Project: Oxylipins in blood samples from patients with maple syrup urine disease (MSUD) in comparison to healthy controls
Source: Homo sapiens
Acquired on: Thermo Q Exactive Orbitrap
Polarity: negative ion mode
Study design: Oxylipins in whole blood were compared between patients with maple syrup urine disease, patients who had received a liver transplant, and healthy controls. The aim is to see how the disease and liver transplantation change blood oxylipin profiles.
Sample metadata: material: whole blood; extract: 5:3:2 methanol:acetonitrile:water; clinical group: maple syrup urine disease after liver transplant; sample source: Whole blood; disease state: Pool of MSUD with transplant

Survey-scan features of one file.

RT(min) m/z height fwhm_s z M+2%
3.53 608.345 1.9e5 3 1 -
3.53 321.147 1.4e5 3 - -
3.53 255.160 1.3e5 3 - -
3.53 377.195 7.8e4 3 - -
3.53 602.312 4.3e5 4 1 -
3.53 227.129 3.5e5 4 1 -
3.53 566.277 2.6e5 3 1 -
3.53 625.361 1.2e5 3 1 -
3.53 425.201 1.1e5 3 - -
3.53 624.294 6.0e4 5 - -
3.53 466.258 6.0e4 4 - -
3.55 565.302 1.2e5 3 1 -
3.55 491.193 6.5e4 3 - -
3.56 459.203 1.9e5 2 1 -
3.56 446.292 9.1e4 5 - -
3.56 580.326 6.7e4 3 - -
3.57 211.134 2.4e5 3 1 -
3.57 407.281 8.6e4 3 - -
3.57 309.669 8.3e4 3 - -
3.57 453.286 7.3e4 2 - -
3.57 234.064 6.4e4 16 - -
3.58 199.133 3.9e5 4 1 -
3.58 611.381 1.1e5 3 1 -
3.58 389.270 7.4e4 3 - -
3.59 295.192 1.0e5 6 - -
3.59 178.858 5.6e4 103 - -
3.60 325.120 6.7e4 2 - -
3.60 333.208 1.6e5 3 1 -
3.61 597.365 2.5e5 3 1 -
3.61 492.274 1.6e5 3 1 -
3.61 601.324 1.1e5 2 - -
3.62 391.286 1.3e5 2 1 -
3.62 357.265 1.1e5 4 - -
3.62 594.225 8.6e4 2 - -
3.62 567.318 7.1e4 3 1 -
3.63 602.312 3.1e5 5 1 -
3.63 515.122 9.9e4 3 - -
3.63 355.249 6.1e4 39 - -
3.64 556.332 2.7e5 3 1 -
3.64 527.190 2.0e5 3 1 -
3.64 269.082 8.4e4 3 - -
3.64 153.127 1.2e5 5 - -
3.65 239.129 2.6e5 3 1 -
3.65 376.200 2.1e5 3 2 -
3.65 195.138 1.3e5 3 - -
3.65 283.109 1.2e5 3 - -
3.66 321.147 3.5e5 3 1 -
3.66 466.258 7.4e4 3 - -
3.66 199.170 6.9e4 4 - -
3.66 294.620 6.9e4 21 - -
3.66 604.328 4.2e5 3 1 -
3.66 349.202 2.8e5 3 1 -
3.66 626.311 7.3e4 2 - -
3.66 435.275 6.2e4 3 - -
3.69 565.302 2.9e5 2 1 -
3.69 307.192 1.7e5 3 1 -
3.69 301.121 1.2e5 3 - -
3.69 328.221 8.6e4 5 - -
3.69 328.162 7.8e4 3 2 -
3.69 671.273 5.8e4 4 - -
3.69 484.284 4.1e5 3 1 29
3.69 584.282 3.9e5 3 1 -
3.69 506.265 3.4e5 2 1 33
3.69 578.265 2.3e5 3 1 -
3.69 548.232 1.9e5 2 1 -
3.69 546.276 1.7e5 3 - -
3.69 160.975 1.5e5 44 - -
3.69 562.288 1.4e5 3 1 -
3.69 267.160 1.2e5 11 - -
3.69 568.258 9.7e4 2 - -
3.69 646.253 8.5e4 2 - -
3.69 407.280 7.6e4 2 - -
3.69 112.077 7.4e4 2 - -
3.69 596.238 7.3e4 2 - -
3.69 630.275 6.9e4 2 - -
3.69 574.253 6.3e4 2 - -
3.69 453.286 6.0e4 2 - -
3.70 479.302 8.2e4 3 - -
3.70 283.145 6.9e4 3 - -
3.70 652.270 6.2e4 2 - -
3.71 511.234 1.6e5 4 1 -
3.71 346.177 1.5e5 3 - -
3.71 293.212 2.4e5 9 1 -
3.71 589.300 1.7e5 2 1 -
3.71 328.168 1.2e5 2 - -
3.71 375.218 8.5e4 13 - -
3.71 269.176 6.3e4 17 - -
3.71 321.207 5.5e4 7 - -
3.72 419.206 1.8e5 7 1 -
3.72 371.173 1.3e5 2 - -
3.72 413.255 7.3e4 4 - -
3.72 578.310 4.5e5 3 1 -
3.72 421.222 8.4e4 19 - -
3.72 610.240 6.1e4 6 - -
3.73 143.107 4.5e5 3 1 -
3.74 236.105 2.1e5 2 - -
3.74 221.154 1.8e5 3 - -
3.74 449.174 1.6e5 3 1 31
3.74 361.164 1.5e5 3 1 -
3.74 279.121 1.0e5 2 - -
3.74 428.281 7.6e4 3 - -
3.74 411.239 3.8e5 3 1 -
3.74 429.250 2.0e5 11 1 -
3.74 609.236 1.7e5 5 - -
3.74 611.380 1.0e5 4 1 -
3.74 648.314 9.7e4 3 - -
3.74 269.131 8.8e4 5 - -
3.74 538.258 7.7e4 2 - -
3.74 570.298 6.7e4 3 - -
3.74 554.310 5.6e4 3 - -
3.75 604.328 3.5e5 3 1 -
3.75 295.116 3.0e5 2 1 -
3.75 183.138 2.0e5 3 - -
3.75 421.187 1.9e5 94 - -
3.75 395.208 1.5e5 6 1 -
3.75 594.224 1.4e5 2 - -
3.75 430.297 9.2e4 2 - -
3.75 317.098 7.6e4 2 - -
3.75 526.260 5.6e4 6 - -
3.76 368.977 4.8e5 3 1 -
3.76 412.967 4.5e5 3 1 -
3.76 315.137 7.4e4 3 - -
3.76 490.258 4.4e5 4 1 -
3.76 475.198 4.0e5 6 1 -
3.76 309.171 1.1e5 3 - -
3.76 403.211 1.1e5 5 - -
3.76 558.247 7.7e4 3 - -
3.77 328.162 3.3e5 3 2 -
3.77 315.197 6.5e4 4 - -
3.77 283.111 4.7e5 3 1 -
3.77 333.207 2.2e5 5 1 -
3.77 426.265 1.8e5 2 1 -
3.77 377.234 1.6e5 14 1 -
3.77 307.192 7.8e4 3 - -
3.77 394.297 6.0e4 2 - -
3.77 555.336 5.9e4 3 - -
3.78 455.248 1.9e5 3 1 -
3.78 431.317 1.2e5 2 - -
3.78 295.155 6.6e4 3 - -
3.79 514.258 2.3e5 3 1 -
3.80 560.263 1.8e5 6 1 -
3.80 343.213 1.5e5 2 1 -
3.80 437.291 8.3e4 3 - -
3.81 391.286 2.3e5 2 1 -
3.81 560.300 2.2e5 13 1 -
3.81 476.242 1.3e5 5 1 -
3.81 297.207 9.2e4 6 - -
3.81 155.107 8.7e4 3 - -
3.81 504.274 7.0e4 3 - -
3.81 520.304 6.7e4 4 - -
3.81 655.149 6.5e4 2 - -
3.81 341.234 5.9e4 5 - -
3.81 253.145 3.1e5 3 1 -
3.81 323.163 1.3e5 3 - -
3.81 671.273 6.9e4 2 - -
3.81 600.257 6.2e4 4 - -
3.82 506.266 1.1e5 2 - -
3.82 578.265 9.1e4 2 - -
3.82 254.176 6.9e4 3 - -
3.82 484.284 6.1e4 2 - -
3.82 548.233 5.8e4 2 - -
3.82 431.140 4.3e5 2 1 -
3.82 578.310 4.2e5 3 1 -
3.82 584.282 1.8e5 2 1 -
3.82 584.261 1.3e5 3 1 -
3.82 327.135 1.2e5 3 - -
3.82 209.118 8.8e4 5 - -
3.82 381.265 6.5e4 17 - -
3.82 546.284 6.0e4 3 - -
3.83 241.574 8.4e4 19 - -
3.83 549.269 6.7e4 2 - -
3.83 357.265 6.0e4 15 - -
3.84 197.118 1.7e5 3 - -
3.84 181.123 2.2e5 2 - -
3.84 243.196 1.3e5 5 - -
3.84 450.177 1.0e5 8 - -
3.84 413.197 9.0e4 5 - -
3.85 255.197 3.6e5 3 1 -
3.85 213.149 2.9e5 6 1 -
3.85 301.159 1.8e5 3 - -
3.85 381.227 1.2e5 4 - -
3.85 474.227 5.7e4 3 - -
3.86 379.249 4.5e5 4 1 -
3.86 490.258 3.4e5 3 1 -
3.86 201.149 2.9e5 3 1 -
3.86 549.307 2.7e5 2 1 -
3.86 167.143 4.9e5 3 1 -
3.86 223.134 2.5e5 3 1 -
3.86 538.279 2.3e5 5 - -
3.86 289.106 1.9e5 2 - -
3.86 335.111 1.7e5 2 - -
3.86 279.121 1.6e5 2 - -
3.86 519.318 1.5e5 3 1 -
3.86 419.206 1.1e5 4 - -
3.86 515.305 9.8e4 4 - -
3.86 357.094 6.6e4 2 - -
3.86 616.327 5.6e4 6 - -
3.87 387.287 3.5e5 3 1 -
3.87 542.289 2.8e5 4 1 -
3.87 463.166 2.3e5 4 1 -
